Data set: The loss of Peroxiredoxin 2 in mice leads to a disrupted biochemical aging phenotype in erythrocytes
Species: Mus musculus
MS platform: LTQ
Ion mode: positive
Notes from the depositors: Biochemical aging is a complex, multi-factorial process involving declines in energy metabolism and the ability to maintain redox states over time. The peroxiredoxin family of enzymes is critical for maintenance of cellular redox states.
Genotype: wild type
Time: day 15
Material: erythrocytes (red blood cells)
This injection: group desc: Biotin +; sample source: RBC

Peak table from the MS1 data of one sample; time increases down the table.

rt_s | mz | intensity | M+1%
12 | 394.4 | 2.2e4 | -
32 | 149.0 | 6.2e4 | -
32 | 278.3 | 1.0e4 | -
32 | 139.0 | 6.0e4 | -
32 | 164.9 | 5.9e4 | -
32 | 150.2 | 4.3e4 | -
32 | 179.0 | 2.6e4 | -
32 | 394.4 | 2.1e4 | -
32 | 120.2 | 2.0e4 | -
32 | 194.1 | 1.5e4 | -
32 | 299.2 | 1.2e4 | -
33 | 166.1 | 5.3e4 | -
33 | 162.1 | 1.4e4 | -
33 | 104.3 | 1.3e4 | -
34 | 234.0 | 5.1e4 | -
34 | 138.2 | 3.5e4 | -
34 | 134.1 | 1.9e4 | -
34 | 106.1 | 1.7e4 | -
34 | 161.0 | 1.5e4 | -
34 | 118.3 | 1.2e4 | -
34 | 146.2 | 7.6e4 | -
35 | 155.0 | 3.7e4 | -
35 | 289.0 | 1.9e4 | 20
35 | 221.1 | 1.7e4 | -
35 | 356.8 | 1.5e4 | -
35 | 305.0 | 1.4e4 | -
35 | 388.8 | 1.0e4 | -
35 | 136.3 | 3.6e4 | -
35 | 372.8 | 1.5e4 | 27
35 | 508.7 | 1.5e4 | -
35 | 317.0 | 1.0e4 | -
35 | 440.7 | 1.0e4 | -
35 | 424.8 | 1.0e4 | -
35 | 375.2 | 9.2e3 | -
36 | 298.2 | 3.2e4 | -
36 | 592.6 | 1.0e4 | -
36 | 154.0 | 1.8e4 | -
36 | 596.7 | 1.4e4 | -
36 | 311.9 | 1.1e4 | -
36 | 351.1 | 9.3e3 | -
